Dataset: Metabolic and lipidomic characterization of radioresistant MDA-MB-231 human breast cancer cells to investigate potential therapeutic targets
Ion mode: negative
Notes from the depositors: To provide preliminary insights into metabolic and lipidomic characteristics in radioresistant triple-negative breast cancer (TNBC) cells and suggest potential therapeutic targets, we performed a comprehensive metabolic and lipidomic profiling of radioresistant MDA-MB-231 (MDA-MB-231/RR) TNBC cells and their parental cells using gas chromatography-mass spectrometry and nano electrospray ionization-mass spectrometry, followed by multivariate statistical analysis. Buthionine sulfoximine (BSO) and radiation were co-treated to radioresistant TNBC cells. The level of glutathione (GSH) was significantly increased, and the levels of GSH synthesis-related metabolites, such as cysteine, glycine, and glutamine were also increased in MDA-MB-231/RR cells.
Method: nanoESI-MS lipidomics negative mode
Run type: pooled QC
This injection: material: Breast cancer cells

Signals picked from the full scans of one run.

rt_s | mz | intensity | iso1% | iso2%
103 | 539.0 | 7.7e3 | 56 | -
103 | 594.2 | 1.2e4 | - | -
103 | 788.3 | 1.4e4 | - | -
103 | 885.6 | 1.2e4 | 46 | -
103 | 586.7 | 8.8e3 | - | -
103 | 558.8 | 8.2e3 | - | -
103 | 786.8 | 1.3e4 | - | -
103 | 566.0 | 8.7e3 | - | -
104 | 564.8 | 1.4e4 | - | -
104 | 583.1 | 7.5e3 | - | -
104 | 760.6 | 8.2e3 | 56 | -
104 | 759.8 | 8.3e3 | - | -
104 | 536.4 | 8.6e3 | - | -
104 | 537.0 | 1.5e4 | - | -
104 | 566.2 | 9.2e3 | 48 | -
105 | 596.3 | 7.9e3 | - | -
105 | 565.3 | 1.2e4 | - | -
105 | 885.6 | 9.8e3 | 71 | -
105 | 760.0 | 8.3e3 | - | -
105 | 564.5 | 9.3e3 | - | -
105 | 786.1 | 1.5e4 | - | -
106 | 564.1 | 1.4e4 | - | -
106 | 584.5 | 1.2e4 | - | -
106 | 587.1 | 9.1e3 | - | -
107 | 586.9 | 1.0e4 | - | -
107 | 760.6 | 9.3e3 | - | -
107 | 564.9 | 1.5e4 | - | -
107 | 535.9 | 8.3e3 | - | -
107 | 536.7 | 1.1e4 | - | -
107 | 747.6 | 9.1e3 | - | -
107 | 584.9 | 1.6e4 | - | -
107 | 562.4 | 1.0e4 | - | -
108 | 885.6 | 1.2e4 | 52 | -
108 | 807.7 | 8.2e3 | - | -
108 | 760.2 | 9.6e3 | 70 | -
108 | 558.9 | 8.3e3 | - | -
108 | 566.1 | 1.0e4 | - | -
108 | 788.4 | 1.3e4 | - | -
108 | 536.1 | 8.4e3 | - | -
109 | 537.0 | 1.6e4 | - | -
109 | 565.2 | 1.6e4 | - | -
109 | 887.6 | 7.8e3 | - | -
109 | 608.4 | 7.8e3 | - | -
110 | 563.8 | 1.1e4 | - | -
110 | 885.5 | 1.1e4 | - | -
110 | 566.4 | 8.7e3 | - | -
110 | 585.0 | 1.6e4 | - | -
110 | 584.3 | 1.0e4 | - | -
111 | 594.1 | 1.3e4 | - | -
111 | 568.1 | 8.5e3 | - | -
111 | 535.0 | 1.2e4 | - | -
111 | 760.3 | 1.0e4 | - | -
111 | 563.3 | 1.6e4 | - | -
111 | 785.8 | 1.3e4 | - | -
111 | 747.6 | 7.8e3 | - | -
111 | 596.2 | 7.7e3 | - | -
112 | 584.1 | 9.7e3 | - | -
112 | 563.0 | 2.1e4 | - | -
112 | 586.2 | 8.9e3 | - | -
112 | 594.1 | 1.3e4 | - | -
112 | 535.5 | 9.5e3 | - | -
112 | 593.7 | 7.6e3 | - | -
112 | 564.3 | 1.2e4 | - | -
113 | 788.6 | 1.1e4 | - | -
113 | 785.3 | 8.9e3 | - | -
113 | 611.0 | 7.4e3 | - | -
113 | 587.0 | 9.7e3 | - | -
113 | 536.5 | 9.1e3 | - | -
113 | 558.9 | 7.4e3 | - | -
113 | 561.0 | 8.2e3 | - | -
113 | 608.8 | 7.6e3 | - | -
113 | 747.7 | 1.0e4 | - | -
114 | 562.4 | 1.3e4 | - | -
114 | 563.7 | 9.6e3 | - | -
114 | 585.2 | 1.5e4 | - | -
114 | 787.4 | 1.1e4 | - | -
114 | 584.2 | 9.8e3 | - | -
114 | 594.2 | 1.3e4 | - | -
115 | 760.0 | 9.9e3 | - | -
115 | 566.0 | 1.1e4 | - | -
115 | 559.0 | 8.7e3 | - | -
115 | 564.9 | 1.5e4 | - | -
115 | 788.4 | 1.4e4 | 40 | -
115 | 585.1 | 1.4e4 | - | -
115 | 807.8 | 7.8e3 | - | -
115 | 562.0 | 1.0e4 | - | -
116 | 564.4 | 1.2e4 | - | -
116 | 585.7 | 7.7e3 | - | -
116 | 535.8 | 7.7e3 | - | -
116 | 535.3 | 1.1e4 | - | -
116 | 562.8 | 1.9e4 | - | -
116 | 786.5 | 1.3e4 | - | -
117 | 566.4 | 8.2e3 | - | -
117 | 787.0 | 1.1e4 | - | -
118 | 785.6 | 1.1e4 | - | -
118 | 560.8 | 7.8e3 | - | -
118 | 537.6 | 1.1e4 | - | -
118 | 747.6 | 7.6e3 | - | -
119 | 587.2 | 9.0e3 | - | -
119 | 593.6 | 8.2e3 | - | -
